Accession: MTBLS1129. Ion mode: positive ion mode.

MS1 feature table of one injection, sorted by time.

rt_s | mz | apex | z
343 | 306.297 | 4.2e3 | -
343 | 252.269 | 1.9e4 | 1
344 | 229.142 | 3.9e3 | -
344 | 399.773 | 3.8e3 | 2
345 | 149.059 | 7.9e3 | -
345 | 126.990 | 4.6e3 | -
345 | 603.534 | 4.2e3 | -
346 | 490.223 | 6.7e3 | -
346 | 410.267 | 6.7e3 | 1
347 | 242.282 | 1.1e4 | 1
347 | 447.182 | 9.5e3 | -
347 | 245.615 | 8.8e3 | -
347 | 474.262 | 6.8e3 | -
347 | 311.259 | 5.5e3 | 1
347 | 434.266 | 5.2e3 | -
347 | 242.285 | 1.1e4 | 1
347 | 474.255 | 7.2e3 | 1
347 | 272.936 | 7.0e3 | -
347 | 374.318 | 6.2e3 | 1
348 | 177.955 | 4.2e3 | -
348 | 578.277 | 1.7e4 | 1
348 | 300.627 | 4.1e3 | -
348 | 267.139 | 2.0e4 | -
348 | 494.551 | 1.8e4 | -
348 | 308.616 | 9.3e3 | 2
348 | 275.644 | 6.0e3 | -
348 | 595.264 | 5.6e3 | 1
348 | 317.112 | 3.9e3 | 2
349 | 258.653 | 7.6e3 | -
349 | 627.533 | 5.3e3 | -
349 | 236.999 | 4.9e3 | -
349 | 304.299 | 1.2e4 | 1
349 | 258.278 | 9.7e3 | 1
350 | 482.324 | 1.1e4 | 1
350 | 229.139 | 3.8e3 | -
350 | 258.650 | 4.5e3 | -
350 | 272.933 | 6.9e3 | -
351 | 277.236 | 6.7e3 | -
351 | 256.299 | 5.7e3 | 1
351 | 322.294 | 5.4e3 | -
351 | 325.197 | 5.7e3 | 1
351 | 761.585 | 4.3e3 | 1
352 | 343.245 | 2.2e4 | 1
352 | 321.263 | 1.3e4 | -
352 | 272.936 | 7.0e3 | -
352 | 511.158 | 1.5e4 | 1
352 | 527.133 | 9.2e3 | 1
353 | 239.966 | 7.3e3 | -
353 | 337.273 | 1.2e4 | 1
353 | 415.352 | 1.1e4 | 1
353 | 659.248 | 5.6e3 | -
353 | 478.294 | 2.3e4 | 1
353 | 361.272 | 1.2e4 | 1
353 | 473.196 | 4.5e3 | -
354 | 502.292 | 1.7e4 | 1
354 | 542.319 | 1.7e4 | 1
354 | 568.337 | 5.0e3 | 1
355 | 542.324 | 1.8e4 | 1
355 | 604.292 | 7.6e3 | 1
355 | 321.625 | 5.2e3 | 2
355 | 271.660 | 4.9e3 | 2
355 | 761.592 | 4.3e3 | -
355 | 443.353 | 1.2e4 | 1
356 | 566.323 | 4.7e3 | -
356 | 229.142 | 3.9e3 | -
356 | 291.646 | 1.0e4 | 2
356 | 291.196 | 5.2e3 | -
357 | 125.087 | 4.2e3 | -
357 | 231.907 | 5.6e3 | -
357 | 369.351 | 1.0e4 | -
357 | 261.137 | 5.9e3 | -
357 | 566.275 | 5.3e3 | 1
358 | 260.638 | 2.1e4 | 2
358 | 272.933 | 6.3e3 | -
358 | 526.291 | 2.9e4 | 1
359 | 504.304 | 1.2e4 | 1
359 | 579.291 | 1.3e4 | 1
359 | 303.648 | 1.2e4 | 2
359 | 635.248 | 1.1e4 | 1
359 | 318.130 | 4.9e3 | 2
359 | 603.534 | 4.0e3 | -
360 | 337.273 | 2.4e4 | 1
360 | 516.240 | 1.9e4 | -
360 | 524.275 | 8.2e3 | -
360 | 517.237 | 3.8e3 | -
360 | 266.638 | 3.8e3 | -
360 | 500.273 | 2.7e4 | 1
360 | 258.626 | 2.5e4 | 2
360 | 460.279 | 1.5e4 | 1
360 | 479.186 | 1.3e4 | -
360 | 478.514 | 1.3e4 | -
360 | 455.187 | 1.0e4 | 1
360 | 497.199 | 1.0e4 | 1
360 | 619.275 | 7.7e3 | -
360 | 457.224 | 4.4e3 | -
360 | 659.249 | 2.8e4 | -
360 | 361.273 | 1.5e4 | 1
360 | 457.397 | 9.8e3 | -
360 | 349.101 | 6.5e3 | -
360 | 782.565 | 4.4e3 | -
361 | 298.044 | 3.1e4 | -
361 | 241.981 | 2.0e4 | -
361 | 188.919 | 1.4e4 | -
361 | 231.907 | 8.1e3 | -
361 | 151.034 | 6.4e3 | -
361 | 77.038 | 3.8e3 | -
361 | 330.127 | 2.8e4 | 2
361 | 643.279 | 2.7e4 | 1
361 | 518.290 | 1.1e4 | 2
361 | 319.196 | 6.7e3 | -
361 | 508.339 | 3.8e3 | -
361 | 321.624 | 3.0e4 | 2
361 | 558.294 | 2.8e4 | 1
361 | 621.289 | 2.6e4 | 1
361 | 520.871 | 2.4e4 | 1
361 | 483.248 | 2.2e4 | 1
361 | 542.558 | 2.1e4 | -
361 | 459.355 | 1.6e4 | -
361 | 627.297 | 1.6e4 | -
361 | 551.311 | 1.4e4 | 2
361 | 628.292 | 1.3e4 | 1
361 | 544.576 | 1.2e4 | -
361 | 589.793 | 9.4e3 | 1
361 | 582.297 | 7.1e3 | 1
361 | 281.645 | 7.0e3 | -
361 | 660.253 | 6.9e3 | 1
361 | 521.985 | 6.8e3 | -
361 | 240.099 | 5.7e3 | -
361 | 333.622 | 5.5e3 | 2
361 | 327.077 | 5.2e3 | -
362 | 313.635 | 1.1e4 | 2
362 | 588.313 | 7.4e3 | 1
362 | 550.301 | 5.1e3 | 2
362 | 531.823 | 4.0e3 | -
362 | 626.270 | 4.0e3 | -
362 | 279.092 | 1.0e4 | -
363 | 436.280 | 1.0e4 | -
364 | 468.369 | 8.3e3 | 1
364 | 237.002 | 4.3e3 | -
364 | 231.907 | 4.8e3 | -
365 | 330.336 | 1.1e4 | 1
365 | 605.549 | 5.5e3 | -
365 | 229.139 | 4.1e3 | -
365 | 386.327 | 1.4e4 | 1
365 | 185.114 | 5.6e3 | -
366 | 448.343 | 2.9e4 | 1
366 | 272.933 | 6.6e3 | -
366 | 236.999 | 4.3e3 | -
366 | 184.002 | 1.0e4 | -
366 | 466.293 | 1.7e4 | 1
367 | 231.904 | 4.9e3 | -
367 | 272.936 | 6.2e3 | -
367 | 573.173 | 4.5e3 | 1
367 | 235.169 | 1.7e4 | 1
368 | 273.646 | 1.4e4 | 2
368 | 528.306 | 1.0e4 | 1
368 | 286.310 | 1.1e4 | -
368 | 73.532 | 4.6e3 | -
368 | 301.074 | 4.3e3 | -
368 | 229.142 | 4.0e3 | -
369 | 476.276 | 7.3e3 | 1
369 | 268.301 | 6.1e3 | -
369 | 365.134 | 4.7e3 | -
369 | 231.907 | 4.5e3 | -
369 | 246.623 | 9.7e3 | -
369 | 530.321 | 7.4e3 | -
369 | 492.238 | 5.6e3 | -
369 | 449.195 | 5.0e3 | 1
369 | 363.288 | 4.7e3 | 1
369 | 506.359 | 3.9e3 | -
369 | 570.355 | 2.3e4 | 1
369 | 61.008 | 7.4e3 | -
369 | 319.224 | 4.1e3 | -
370 | 546.354 | 1.1e4 | -
370 | 304.655 | 6.5e3 | 2
370 | 592.337 | 3.8e3 | 1
370 | 335.188 | 6.2e3 | -
370 | 782.559 | 4.5e3 | -
370 | 184.072 | 2.5e4 | -
370 | 240.099 | 1.3e4 | -
370 | 515.313 | 1.1e4 | 2
370 | 534.296 | 1.1e4 | 1
370 | 496.744 | 1.0e4 | -
370 | 301.634 | 7.2e3 | 2
370 | 564.314 | 5.8e3 | -
370 | 317.181 | 4.7e3 | -
370 | 318.626 | 4.0e3 | -
370 | 518.555 | 4.0e3 | -
371 | 309.625 | 1.9e4 | 2
371 | 597.278 | 1.2e4 | 1
371 | 276.654 | 1.2e4 | 2
371 | 336.221 | 8.8e3 | -
371 | 459.249 | 6.9e3 | -
371 | 295.192 | 4.4e3 | -
371 | 259.654 | 4.4e3 | -
371 | 457.275 | 6.9e3 | -
371 | 291.231 | 5.1e3 | -
372 | 236.999 | 4.0e3 | -
372 | 229.139 | 3.7e3 | -
373 | 332.331 | 5.9e3 | 1
373 | 398.327 | 5.8e3 | -
373 | 125.084 | 4.6e3 | -
373 | 225.911 | 4.6e3 | -
374 | 272.936 | 6.1e3 | -
374 | 124.086 | 3.0e4 | -
374 | 478.321 | 2.0e4 | 1
374 | 184.984 | 4.4e3 | -
375 | 504.308 | 2.8e4 | 1
375 | 184.002 | 9.4e3 | -
375 | 359.189 | 6.4e3 | 1
375 | 285.221 | 6.4e3 | 1
375 | 217.104 | 3.8e3 | -
375 | 99.512 | 4.8e3 | -
375 | 796.537 | 9.9e3 | 1
375 | 340.656 | 3.9e3 | -
375 | 327.231 | 3.9e3 | -
375 | 630.307 | 5.3e3 | 1
375 | 236.999 | 3.9e3 | -
376 | 642.361 | 1.1e4 | 1
376 | 600.351 | 1.0e4 | 1
376 | 291.254 | 2.9e4 | 1
376 | 365.135 | 2.0e4 | 1
376 | 336.309 | 2.0e4 | -
376 | 255.628 | 1.7e4 | -
376 | 757.469 | 1.1e4 | -
376 | 538.247 | 9.8e3 | 1
376 | 151.096 | 8.2e3 | 1
376 | 380.337 | 5.7e3 | -
376 | 555.237 | 5.5e3 | 1
376 | 265.596 | 5.0e3 | -
376 | 560.224 | 4.0e3 | -
377 | 335.278 | 2.6e4 | -
377 | 473.268 | 1.6e4 | 2
377 | 375.203 | 4.9e3 | -
377 | 510.216 | 4.7e3 | -
377 | 691.462 | 3.8e3 | -
377 | 603.297 | 2.3e4 | 1
377 | 454.679 | 1.4e4 | -
377 | 490.222 | 1.0e4 | 1
377 | 282.277 | 8.9e3 | -
377 | 433.229 | 7.9e3 | 1
377 | 472.213 | 6.6e3 | -
377 | 945.519 | 6.5e3 | 1
377 | 431.186 | 4.1e3 | -
377 | 713.443 | 2.7e4 | 1
377 | 513.261 | 1.7e4 | 2
377 | 450.356 | 1.1e4 | -
377 | 540.319 | 6.0e3 | 2
378 | 259.147 | 7.9e3 | -
378 | 505.275 | 6.8e3 | 2
378 | 752.945 | 6.2e3 | 1
378 | 474.750 | 4.0e3 | 1
378 | 987.569 | 3.0e4 | 1
378 | 486.300 | 1.6e4 | 2
378 | 647.437 | 7.6e3 | -
378 | 605.307 | 7.1e3 | -
378 | 993.117 | 6.6e3 | 1
378 | 472.768 | 6.1e3 | -
378 | 463.764 | 5.0e3 | 2
378 | 665.259 | 4.8e3 | -
378 | 483.237 | 4.7e3 | -
378 | 290.181 | 4.1e3 | -
378 | 598.278 | 1.3e4 | 1
378 | 534.790 | 1.0e4 | 1
378 | 260.159 | 9.2e3 | -
378 | 521.641 | 5.9e3 | 3
378 | 971.588 | 5.6e3 | 1
378 | 578.798 | 5.2e3 | -
378 | 792.436 | 4.5e3 | 2
378 | 664.241 | 4.2e3 | -
378 | 343.194 | 3.8e3 | -
379 | 444.367 | 3.1e4 | 1
379 | 499.206 | 2.5e4 | -
379 | 177.956 | 1.6e4 | -
379 | 374.189 | 1.2e4 | 2
379 | 565.785 | 1.1e4 | 2
379 | 277.665 | 1.0e4 | 2
379 | 991.990 | 8.3e3 | -
379 | 499.471 | 7.7e3 | -
379 | 522.797 | 7.5e3 | 1
379 | 445.367 | 7.2e3 | -
379 | 260.658 | 6.7e3 | -
379 | 485.780 | 6.7e3 | -
379 | 148.533 | 6.3e3 | -
379 | 997.674 | 6.2e3 | 1
379 | 336.221 | 6.1e3 | -
379 | 159.947 | 5.7e3 | -
379 | 275.634 | 5.2e3 | -
379 | 136.930 | 5.2e3 | -
379 | 595.259 | 5.1e3 | 1
379 | 685.389 | 4.9e3 | 1
379 | 290.175 | 4.1e3 | -
379 | 783.961 | 4.0e3 | 2
379 | 268.824 | 3.8e3 | -
379 | 515.545 | 2.8e4 | -
379 | 524.300 | 2.7e4 | 2
379 | 267.943 | 2.7e4 | -
379 | 754.989 | 2.5e4 | 2
379 | 564.315 | 2.2e4 | 1
379 | 269.647 | 1.9e4 | -
379 | 289.177 | 1.8e4 | 2
379 | 797.476 | 1.5e4 | 2
379 | 269.160 | 1.4e4 | -
379 | 557.797 | 1.3e4 | 2
379 | 525.300 | 1.2e4 | 2
379 | 351.202 | 1.1e4 | 3
379 | 805.466 | 1.1e4 | 2
379 | 517.312 | 1.0e4 | 2
379 | 482.735 | 1.0e4 | -
379 | 318.616 | 9.3e3 | -
379 | 342.336 | 7.5e3 | 1
379 | 268.318 | 6.8e3 | -
379 | 788.981 | 6.8e3 | 2
379 | 543.275 | 6.5e3 | 2
379 | 641.365 | 5.7e3 | -
379 | 499.581 | 5.6e3 | -
379 | 291.616 | 5.6e3 | -
379 | 730.403 | 5.4e3 | 2
379 | 771.957 | 4.5e3 | 2
379 | 926.511 | 4.5e3 | 1
379 | 516.048 | 4.1e3 | -
379 | 564.771 | 4.1e3 | -
379 | 314.030 | 3.9e3 | -
379 | 648.453 | 3.9e3 | 1
379 | 502.288 | 1.8e4 | -
379 | 258.640 | 1.6e4 | -
379 | 318.117 | 9.1e3 | -
379 | 297.149 | 8.8e3 | 2
379 | 603.409 | 8.3e3 | -
379 | 602.274 | 7.7e3 | -
379 | 557.289 | 6.4e3 | -
379 | 558.298 | 6.4e3 | 2
379 | 140.543 | 5.2e3 | -
379 | 796.973 | 5.2e3 | -
379 | 296.055 | 4.6e3 | -
379 | 298.145 | 4.4e3 | -
380 | 518.732 | 1.8e4 | -
380 | 775.984 | 8.7e3 | 2
380 | 301.634 | 1.8e4 | 2
380 | 240.099 | 8.6e3 | -
380 | 317.609 | 3.8e3 | -
380 | 586.304 | 7.0e3 | 1
380 | 619.266 | 4.5e3 | -
381 | 559.384 | 1.2e4 | -
381 | 424.341 | 1.1e4 | 1
381 | 604.436 | 6.0e3 | -
381 | 618.247 | 5.5e3 | -
381 | 299.170 | 5.1e3 | 2
381 | 522.589 | 1.4e4 | -
381 | 570.350 | 8.7e3 | 1
381 | 272.666 | 7.4e3 | -
381 | 576.655 | 6.1e3 | -
381 | 435.306 | 5.4e3 | 2
381 | 322.636 | 5.3e3 | -
381 | 365.135 | 2.1e4 | 1
381 | 606.307 | 1.3e4 | 1
381 | 504.343 | 3.9e3 | -
381 | 400.703 | 1.7e4 | -
381 | 560.414 | 1.2e4 | 1
381 | 532.621 | 9.0e3 | -
381 | 553.313 | 6.8e3 | -
381 | 400.812 | 4.4e3 | -
381 | 403.351 | 4.1e3 | -
382 | 422.324 | 1.9e4 | 1
382 | 363.247 | 4.4e3 | -
382 | 471.331 | 2.6e4 | -
382 | 399.250 | 2.2e4 | -
382 | 516.387 | 1.6e4 | 1
382 | 509.286 | 6.7e3 | 1
382 | 488.583 | 5.5e3 | -
382 | 437.198 | 4.2e3 | -
382 | 272.936 | 4.1e3 | -
382 | 472.361 | 2.7e4 | -
382 | 465.260 | 6.0e3 | -
382 | 315.179 | 4.9e3 | -
383 | 383.278 | 2.5e4 | -
383 | 214.918 | 2.4e4 | 1
383 | 408.290 | 1.4e4 | 1
383 | 405.462 | 4.7e3 | -
383 | 84.960 | 2.0e4 | -
383 | 142.976 | 1.9e4 | -
383 | 384.305 | 1.0e4 | -
383 | 271.154 | 9.5e3 | 1
383 | 167.012 | 8.1e3 | -
383 | 356.279 | 6.1e3 | 1
383 | 547.240 | 5.9e3 | -
383 | 272.933 | 4.7e3 | -
383 | 430.275 | 4.5e3 | -
383 | 198.939 | 4.1e3 | -
383 | 232.927 | 4.0e3 | -
383 | 428.335 | 2.3e4 | 1
383 | 110.009 | 1.1e4 | 1
383 | 143.996 | 1.1e4 | -
383 | 337.273 | 1.1e4 | 1
383 | 184.002 | 8.1e3 | -
383 | 547.233 | 6.7e3 | -
383 | 255.945 | 6.6e3 | -
383 | 128.019 | 5.7e3 | -
383 | 531.271 | 5.3e3 | -
384 | 317.208 | 1.7e4 | 1
